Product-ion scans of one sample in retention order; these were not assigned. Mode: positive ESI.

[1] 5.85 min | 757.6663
mass/charge	Abund
156.079	44
301.168	45
371.095	54
371.174	52
411.213	41
435.242	43
517.625	45
520.200	43
525.240	41
536.412	41
618.498	42
620.311	51
625.286	49
636.034	45
645.624	43
660.773	51
687.751	46
693.136	44
735.175	45
737.318	48
749.345	100
754.659	51

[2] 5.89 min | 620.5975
mass/charge	Abund
133.079	59
161.093	65
216.964	66
233.185	100
283.032	61
348.888	69
441.006	70
441.315	94
467.736	61
539.365	62
566.239	75
571.312	63
573.117	62
603.405	100
603.952	61
617.024	85
617.264	63
617.380	61
618.254	76
618.377	61
618.498	68
618.770	96

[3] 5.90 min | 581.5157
mass/charge	Abund
171.060	20
349.193	20
359.165	19
371.163	20
409.250	19
417.214	19
433.237	23
437.230	27
453.021	19
469.244	25
489.244	20
492.251	76
493.257	59
495.246	42
510.266	61
515.321	38
523.268	21
551.503	22
554.252	32
565.278	100
566.285	21
579.833	27

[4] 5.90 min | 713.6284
mass/charge	Abund
167.087	90
221.042	65
239.141	80
255.100	70
257.097	95
274.142	85
288.924	65
292.220	67
296.111	73
327.234	80
362.226	70
420.374	68
444.171	90
452.288	72
484.222	73
581.228	67
604.213	75
621.734	93
665.667	72
688.947	87
710.372	100
711.332	98

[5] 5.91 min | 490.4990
mass/charge	Abund
137.129	29
155.066	28
169.161	27
210.120	40
212.109	29
236.148	28
252.145	61
313.271	44
314.278	31
365.142	100
383.152	51
384.158	42
401.166	51
407.678	37
408.357	30
419.173	58
420.172	55
424.174	39
437.188	37
442.192	35
460.203	34
481.385	30

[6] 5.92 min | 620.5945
mass/charge	Abund
134.066	84
144.974	67
147.077	75
199.176	77
203.033	77
274.145	92
303.133	70
327.180	67
339.153	72
402.133	70
439.166	93
448.067	100
489.314	70
491.296	72
497.278	67
497.717	79
511.816	84
603.404	69
604.408	72
604.447	89
618.272	72
618.477	87

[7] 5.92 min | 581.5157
mass/charge	Abund
155.072	26
240.198	27
243.114	26
329.744	33
331.115	28
368.215	25
406.020	27
420.226	27
421.246	30
435.267	28
437.246	33
492.249	41
495.242	80
505.233	26
510.261	100
511.272	40
536.730	33
556.674	27
565.279	88
566.276	40
570.395	27
572.954	25

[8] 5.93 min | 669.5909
mass/charge	Abund
132.988	87
188.149	78
243.133	78
264.261	81
315.188	80
329.108	94
350.977	96
368.344	91
372.169	87
375.088	94
417.474	98
422.727	87
458.232	87
506.411	89
523.225	85
582.258	80
585.317	81
594.620	85
645.245	96
666.251	80
666.375	80
667.267	100

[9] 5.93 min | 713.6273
mass/charge	Abund
187.050	48
231.117	62
277.934	54
284.077	63
357.154	48
362.105	53
371.162	100
372.169	51
398.018	52
411.225	53
426.704	48
445.178	54
486.203	52
499.654	55
512.316	48
535.339	52
579.258	51
588.146	49
600.847	62
610.346	51
672.269	48
711.428	61

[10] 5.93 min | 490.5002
mass/charge	Abund
118.091	23
205.011	23
243.123	41
252.144	100
276.122	23
288.933	37
313.283	39
354.085	25
365.145	91
365.193	27
366.155	43
367.146	29
383.155	27
384.156	26
401.166	48
402.167	39
419.177	77
424.172	35
437.185	29
442.191	46
472.370	24
485.265	27

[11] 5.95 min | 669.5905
mass/charge	Abund
188.061	53
192.066	51
204.083	46
226.957	84
243.121	62
283.149	51
301.100	46
340.154	46
356.233	46
371.165	100
381.237	57
469.041	46
494.690	57
508.836	63
517.232	48
539.957	56
547.045	47
551.171	48
598.825	47
648.530	46
651.421	49
656.693	47

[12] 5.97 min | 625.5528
mass/charge	Abund
209.119	40
226.948	65
305.118	39
311.694	41
336.927	37
355.216	35
360.127	36
408.695	46
432.224	69
482.682	35
521.708	41
523.341	38
524.226	36
527.441	38
536.159	40
541.266	37
579.804	36
587.799	43
603.293	44
609.315	100
623.260	48
623.415	36

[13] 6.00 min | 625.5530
mass/charge	Abund
160.074	40
265.108	29
267.146	24
280.167	25
335.136	26
390.786	27
399.229	26
414.212	37
415.160	27
424.913	24
432.229	100
433.229	33
479.252	24
494.229	25
496.718	27
508.324	23
511.265	34
511.347	25
526.152	28
555.275	29
609.313	36
610.332	38

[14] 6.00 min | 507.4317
mass/charge	Abund
119.096	43
199.139	38
220.105	34
247.201	34
255.145	40
286.096	38
291.234	38
331.275	37
355.193	35
393.864	35
400.355	41
409.409	35
415.971	36
419.191	49
423.430	54
433.237	40
447.131	35
463.164	40
475.240	35
476.168	35
489.296	35
505.317	100

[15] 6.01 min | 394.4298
mass/charge	Abund
143.004	48
155.930	51
209.085	71
209.151	44
224.105	53
232.957	47
244.089	57
251.099	55
266.092	93
267.160	44
271.129	44
271.155	49
278.106	56
289.001	49
304.190	61
316.203	57
317.208	100
330.293	56
367.333	57
391.333	57
392.223	53
392.250	52

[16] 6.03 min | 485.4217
mass/charge	Abund
131.074	75
146.092	56
211.061	68
217.227	60
221.133	100
226.950	49
236.144	50
341.039	52
366.163	56
370.080	51
372.165	56
381.131	56
383.149	57
401.163	85
406.176	56
419.175	77
423.211	55
424.183	94
442.187	72
479.174	55
482.283	85
482.774	51

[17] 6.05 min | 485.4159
mass/charge	Abund
96.044	29
138.093	41
199.084	29
231.123	30
243.154	33
274.000	29
365.142	46
383.154	45
401.162	74
406.183	58
419.168	37
422.760	39
424.176	100
430.123	32
431.857	40
437.189	59
438.209	38
442.190	68
471.375	31
474.300	33
482.287	57
483.811	30

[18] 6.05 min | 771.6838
mass/charge	Abund
151.110	63
203.138	60
226.949	71
231.929	55
238.108	78
283.039	64
285.259	74
311.255	63
371.159	100
378.057	59
441.282	62
512.829	59
524.233	62
555.740	59
623.770	68
670.454	67
679.413	59
696.446	58
702.403	56
724.548	66
760.789	64
764.679	59

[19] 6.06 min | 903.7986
mass/charge	Abund
100.077	83
163.041	66
181.988	88
222.150	76
223.129	67
258.148	97
296.234	79
350.887	67
371.178	66
375.138	76
429.116	69
435.271	74
440.133	66
475.397	74
631.791	79
659.260	67
711.152	67
720.729	66
787.499	90
793.121	71
824.331	100
838.680	69

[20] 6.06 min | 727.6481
mass/charge	Abund
180.138	68
230.111	77
231.030	83
269.236	67
317.163	80
364.190	93
367.341	70
371.167	70
373.133	67
464.244	70
471.327	83
500.179	68
501.475	70
546.356	73
566.315	72
569.250	70
581.732	75
648.550	83
650.137	100
656.820	78
693.137	92
710.993	73

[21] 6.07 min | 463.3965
mass/charge	Abund
177.112	37
188.099	43
199.128	38
221.137	78
232.123	39
258.979	38
272.153	38
282.159	41
289.171	41
371.226	44
383.159	39
399.257	39
400.236	45
406.161	54
431.217	38
452.792	68
459.276	60
460.205	62
460.270	87
461.292	100
461.365	43
461.779	41

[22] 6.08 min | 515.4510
mass/charge	Abund
121.065	42
143.006	39
207.053	48
233.200	42
276.896	38
288.059	45
299.951	42
309.191	44
332.183	45
358.019	41
395.074	47
403.240	45
422.236	41
476.986	43
477.242	55
485.225	60
485.287	100
486.291	42
488.698	46
491.906	47
498.379	40
512.852	42

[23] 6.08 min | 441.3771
mass/charge	Abund
159.114	45
169.089	43
183.112	49
196.136	36
219.017	40
226.117	53
255.177	45
281.191	39
313.347	39
320.182	39
362.260	42
367.703	42
371.162	100
393.999	40
397.248	38
419.227	38
434.753	48
437.749	37
438.253	46
438.419	43
438.758	89
439.147	51

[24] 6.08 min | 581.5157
mass/charge	Abund
155.064	56
209.080	72
269.092	61
277.181	60
297.180	65
358.125	65
362.786	58
435.217	100
435.255	61
436.222	57
454.466	63
463.177	71
478.238	76
480.250	57
496.692	76
509.280	58
510.219	60
531.231	64
556.260	65
566.277	61
579.483	57
579.981	57

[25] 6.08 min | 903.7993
mass/charge	Abund
226.950	84
245.085	75
362.938	75
371.168	69
389.179	82
395.184	69
417.312	78
420.198	100
423.242	69
466.227	86
493.173	75
529.078	78
599.217	77
633.332	82
718.194	75
753.196	77
785.100	75
813.348	78
854.804	73
874.139	82
900.656	78
903.800	84

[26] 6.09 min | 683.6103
mass/charge	Abund
117.068	64
155.062	52
179.016	51
242.101	67
265.180	54
297.091	51
335.845	54
379.223	54
416.162	59
420.321	58
489.218	67
522.358	52
541.225	51
551.227	53
554.214	58
593.519	59
596.261	55
630.282	53
631.201	54
650.477	52
681.412	100
681.759	64

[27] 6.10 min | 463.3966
mass/charge	Abund
104.998	27
135.049	28
199.123	46
216.103	26
219.094	31
221.146	37
243.152	29
244.111	31
354.673	32
384.105	32
389.213	27
397.034	35
399.146	29
399.174	28
400.248	31
409.242	33
424.734	29
434.313	35
447.305	33
460.791	58
461.284	100
461.846	27

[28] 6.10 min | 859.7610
mass/charge	Abund
121.103	23
158.993	25
177.027	22
248.207	22
282.979	22
356.215	21
411.334	23
495.292	23
515.315	100
531.276	23
545.162	24
561.982	23
664.169	21
679.050	21
723.323	22
769.217	21
774.416	29
778.752	30
781.293	22
855.615	23
857.473	56
858.036	24

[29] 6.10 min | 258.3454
mass/charge	Abund
103.089	47
111.921	32
135.054	34
149.024	29
169.130	34
169.978	27
170.014	30
189.167	32
190.168	26
191.950	27
203.070	35
209.005	32
216.015	25
217.142	59
218.941	37
220.129	29
227.083	36
236.108	27
237.271	40
249.130	30
256.264	50
256.300	100

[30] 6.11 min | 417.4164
mass/charge	Abund
121.065	82
177.112	93
187.119	81
188.081	84
194.084	98
210.120	86
215.092	88
243.099	100
251.065	77
261.104	77
262.150	86
289.905	75
313.220	88
315.178	75
321.069	98
326.310	79
343.067	86
344.757	93
375.210	84
383.119	81
390.213	82
415.309	91

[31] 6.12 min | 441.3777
mass/charge	Abund
102.063	42
155.097	78
165.090	45
166.101	43
196.122	39
219.124	39
221.138	46
267.160	39
270.160	59
351.420	41
367.036	44
368.207	40
371.158	90
372.158	64
388.242	48
420.333	39
427.309	54
430.272	75
430.767	44
438.254	100
438.749	99
439.286	48

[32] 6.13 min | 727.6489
mass/charge	Abund
121.113	79
180.098	64
187.094	76
205.057	72
215.025	85
243.934	63
257.135	75
259.133	73
303.189	78
315.171	63
321.151	72
377.203	67
379.285	64
389.168	63
614.807	64
639.258	72
673.446	69
680.284	76
681.182	64
722.343	84
723.506	90
725.438	100

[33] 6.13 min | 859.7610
mass/charge	Abund
111.080	22
209.011	21
226.953	42
227.955	22
273.187	19
312.066	20
329.256	19
362.927	20
371.163	36
391.207	19
441.299	21
443.265	20
503.112	21
515.321	100
516.325	37
537.235	19
606.253	26
794.550	23
855.315	21
855.456	21
855.591	28
857.484	26

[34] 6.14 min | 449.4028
mass/charge	Abund
121.065	50
136.957	52
150.097	57
158.064	52
170.027	50
173.097	50
183.098	60
199.126	52
211.123	58
221.139	53
240.945	53
283.273	58
287.158	50
291.231	74
320.662	50
378.073	64
401.165	73
419.180	100
419.257	52
425.694	52
427.232	78
427.737	75

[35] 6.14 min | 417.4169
mass/charge	Abund
121.065	56
133.086	64
137.068	88
149.021	57
152.059	59
155.094	67
173.089	55
189.064	72
214.914	64
228.129	56
240.133	72
266.068	65
275.293	61
277.069	64
277.098	63
294.121	60
333.160	65
350.895	60
414.678	69
415.237	100
415.318	77
415.353	84

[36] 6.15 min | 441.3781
mass/charge	Abund
93.068	35
105.066	42
133.093	44
134.098	40
155.100	37
165.092	40
184.107	35
188.099	35
188.119	41
221.145	45
281.130	34
307.182	38
355.062	37
371.170	59
373.161	53
375.724	34
423.713	35
427.315	43
438.257	77
438.754	100
439.149	52
439.782	43

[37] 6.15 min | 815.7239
mass/charge	Abund
149.106	82
160.954	73
165.102	95
167.082	82
277.032	84
362.930	80
417.218	80
437.432	79
448.782	95
505.238	96
539.337	75
541.368	89
585.716	73
655.505	79
699.447	79
713.871	91
776.504	75
787.264	100
791.121	82
808.514	84
812.544	82
813.498	100

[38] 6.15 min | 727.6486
mass/charge	Abund
106.985	98
139.048	74
152.102	74
170.092	76
172.989	74
257.128	79
292.159	76
294.941	84
331.172	78
371.160	100
463.254	93
479.749	88
523.176	90
541.271	76
561.231	78
563.425	78
567.423	78
578.247	78
664.024	86
725.068	83
725.447	78
725.510	93

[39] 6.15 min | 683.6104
mass/charge	Abund
139.072	68
158.966	65
184.107	100
207.096	60
215.089	60
219.963	66
230.114	71
231.129	66
249.214	63
277.062	66
331.283	62
391.176	74
419.191	66
447.161	63
460.897	76
477.459	63
501.194	69
504.219	66
594.217	97
600.276	82
681.248	75
681.401	66

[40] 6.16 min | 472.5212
mass/charge	Abund
111.042	20
188.110	27
200.946	24
215.063	26
225.098	20
236.145	33
242.928	21
256.019	20
268.968	22
313.262	21
326.270	19
352.996	20
360.212	20
441.262	69
441.768	51
442.271	25
449.249	20
449.735	21
451.424	100
452.429	45
453.321	22
456.283	21

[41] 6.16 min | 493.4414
mass/charge	Abund
155.067	38
157.080	34
171.071	40
182.095	38
226.914	41
257.242	48
266.149	38
313.268	100
331.282	96
332.285	69
381.188	34
383.152	73
401.167	45
412.020	51
419.173	36
421.221	36
424.151	36
450.745	38
463.271	34
472.767	36
491.417	60
491.755	38

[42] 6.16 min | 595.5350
mass/charge	Abund
111.055	48
157.087	51
182.907	48
215.089	49
258.112	51
280.310	67
294.111	47
362.180	48
364.387	58
406.398	55
423.423	49
445.148	53
466.443	59
476.473	53
519.442	51
523.280	71
546.291	57
553.297	54
578.487	56
592.390	100
593.308	53
593.352	69

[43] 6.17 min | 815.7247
mass/charge	Abund
811.549	100
812.473	61
812.548	60
813.494	57

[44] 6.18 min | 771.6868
mass/charge	Abund
183.912	67
240.883	62
275.141	100
296.162	67
315.178	61
347.173	68
458.214	70
476.138	61
492.448	74
507.284	97
555.810	66
560.864	67
618.780	64
621.242	62
685.366	64
686.392	68
724.987	68
752.491	62
767.536	85
769.455	76
769.565	97
769.931	76

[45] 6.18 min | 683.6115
mass/charge	Abund
186.091	44
187.113	45
240.059	43
258.154	46
263.184	44
287.164	54
303.188	44
319.189	55
351.152	48
424.188	44
441.161	57
565.307	54
566.234	44
568.561	46
570.798	45
574.421	44
579.253	50
598.232	100
638.359	61
680.725	77
681.419	63
681.732	48

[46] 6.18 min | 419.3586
mass/charge	Abund
145.072	17
165.095	17
196.080	16
199.095	18
236.095	17
263.107	17
271.264	17
287.149	19
289.204	21
291.231	17
294.128	18
341.201	24
343.196	17
385.678	19
390.255	18
397.232	19
397.930	17
413.690	18
416.240	30
416.742	100
417.253	24
417.308	43

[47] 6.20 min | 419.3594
mass/charge	Abund
117.064	21
127.147	20
166.096	20
184.109	20
193.088	23
225.098	23
233.069	21
243.120	28
299.875	23
329.126	21
350.896	24
357.982	31
358.656	21
361.688	21
374.872	22
381.671	22
387.470	21
394.741	25
408.252	23
416.238	63
416.743	100
417.309	28

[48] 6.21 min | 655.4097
mass/charge	Abund
502.232	8
509.223	42
510.227	16
519.197	25
520.201	9
522.241	8
523.244	12
524.244	10
525.236	8
533.273	9
551.227	11
553.208	9
566.234	8
568.230	100
569.232	43
570.243	15
581.196	19
583.213	10
583.242	12
584.249	10
621.768	9
632.551	8

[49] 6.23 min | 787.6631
mass/charge	Abund
100.116	75
104.071	84
132.859	80
151.081	77
173.133	79
208.108	84
211.197	79
221.130	98
233.118	96
294.241	79
333.130	79
341.109	70
395.279	75
451.163	68
472.148	77
563.147	73
591.287	91
595.125	70
605.724	73
647.238	91
699.379	68
737.821	100

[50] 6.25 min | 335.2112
mass/charge	Abund
131.004	58
214.921	86
217.049	50
219.784	50
229.083	67
244.090	67
244.112	68
253.118	54
260.121	76
269.083	65
273.217	51
281.144	57
282.136	50
284.148	50
285.237	100
291.147	85
295.167	64
297.156	60
300.000	56
305.222	60
332.684	71
333.084	50

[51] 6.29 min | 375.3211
mass/charge	Abund
101.024	25
134.975	15
147.075	15
163.036	15
215.087	16
221.084	18
226.073	17
227.106	22
243.155	15
245.126	16
287.863	22
307.800	19
329.134	18
337.174	15
344.119	15
350.698	20
355.678	15
356.282	18
368.696	21
372.223	17
372.719	100
373.216	83

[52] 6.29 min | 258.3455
mass/charge	Abund
112.976	33
119.079	33
128.060	41
133.105	40
155.082	31
167.139	40
183.013	39
213.156	30
215.177	31
227.154	39
237.103	34
241.934	43
245.160	32
247.127	38
256.267	34
256.298	100

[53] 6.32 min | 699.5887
mass/charge	Abund
148.078	62
156.988	56
163.107	54
221.116	58
226.954	60
298.897	53
364.163	62
371.176	55
385.397	53
419.189	62
420.190	64
492.665	62
492.891	54
607.341	56
611.861	54
621.392	56
655.372	100
685.270	56
689.903	68
691.304	62
696.273	55
696.435	81

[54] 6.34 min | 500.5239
mass/charge	Abund
111.118	6
226.955	7
236.148	100
237.154	8
238.154	6
247.123	6
317.127	7
335.273	6
340.294	6
343.277	6
354.171	8
359.138	6
359.196	6
396.776	9
439.782	7
440.183	6
467.155	6
482.385	11
483.414	8
484.301	6
485.345	6
494.751	7

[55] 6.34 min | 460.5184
mass/charge	Abund
127.042	81
136.064	64
144.108	78
145.103	71
146.104	63
156.037	64
194.958	68
200.017	61
215.089	65
236.146	100
246.252	68
251.181	63
277.015	61
300.892	64
337.160	94
379.110	86
379.246	69
380.169	68
414.264	64
416.454	63
431.245	64
458.268	65

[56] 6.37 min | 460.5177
mass/charge	Abund
105.072	73
127.147	95
140.069	65
177.122	77
185.115	68
188.132	90
191.143	79
236.144	82
241.158	79
270.288	73
315.178	73
327.097	81
330.138	98
354.339	71
367.329	71
379.176	69
394.275	66
397.168	73
403.171	71
419.758	68
445.274	74
449.234	100

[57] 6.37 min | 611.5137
mass/charge	Abund
156.960	92
177.109	69
226.957	77
241.096	59
263.123	59
295.084	61
301.140	81
303.140	61
326.162	63
328.145	77
335.122	100
345.165	67
386.049	71
391.152	64
473.234	60
525.281	61
529.288	68
543.244	75
549.332	67
551.269	75
565.236	68
601.539	60

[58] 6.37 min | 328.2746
mass/charge	Abund
145.053	26
152.068	24
161.060	33
205.097	24
211.095	23
224.096	26
229.089	40
235.080	37
237.101	44
238.105	28
239.240	35
250.111	65
251.118	35
259.115	100
260.103	47
267.117	48
275.132	24
276.131	35
281.105	28
282.135	29
285.118	23
326.259	35

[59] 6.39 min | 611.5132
mass/charge	Abund
177.122	78
190.157	81
210.945	90
213.069	71
213.130	83
289.113	74
296.124	79
301.182	79
306.677	91
311.118	71
444.405	98
453.834	83
465.230	79
487.186	76
501.506	100
505.220	78
507.781	84
525.486	81
529.027	72
543.346	84
594.605	91
609.923	81

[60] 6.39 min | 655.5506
mass/charge	Abund
129.102	41
132.990	46
179.130	44
233.066	76
277.097	47
305.198	43
324.138	44
339.127	43
368.142	41
377.856	42
425.160	41
491.200	50
510.223	48
523.290	54
555.209	63
567.244	62
568.241	99
569.227	66
611.345	100
619.706	44
653.254	79
653.471	44

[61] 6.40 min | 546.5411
mass/charge	Abund
121.064	15
165.091	32
171.061	14
177.110	25
184.104	14
219.108	15
239.117	15
247.198	15
261.261	16
271.159	19
272.152	15
287.150	16
291.227	22
379.176	16
403.230	35
465.243	21
479.178	15
499.160	15
526.988	18
529.370	100
530.371	40
544.330	19

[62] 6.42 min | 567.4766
mass/charge	Abund
111.040	30
137.054	37
146.078	40
215.112	31
226.947	37
277.174	42
306.172	32
320.691	33
353.194	34
400.658	44
421.223	37
450.179	49
460.227	32
466.312	32
496.803	41
510.273	39
518.182	37
537.242	35
547.254	37
549.243	40
551.248	31
565.246	100

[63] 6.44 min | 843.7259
mass/charge	Abund
111.036	91
159.074	62
225.137	58
227.142	54
301.179	75
393.205	58
438.165	57
501.961	63
689.470	67
702.435	54
717.241	75
739.471	54
753.720	55
760.328	61
768.370	58
772.584	100
785.641	70
796.532	61
802.839	64
815.443	59
835.376	55
839.562	55

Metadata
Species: Cyanobacteria
Mass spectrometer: maXis
Preparation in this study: Cyanobacterial extracts fractionated in 96-well plates, analyzed by LC-ESI-qToF MS/MS on a maXis instrument.
Method: LC-ESI-qToF MS/MS, maXis
Dataset: Cyanobacteria
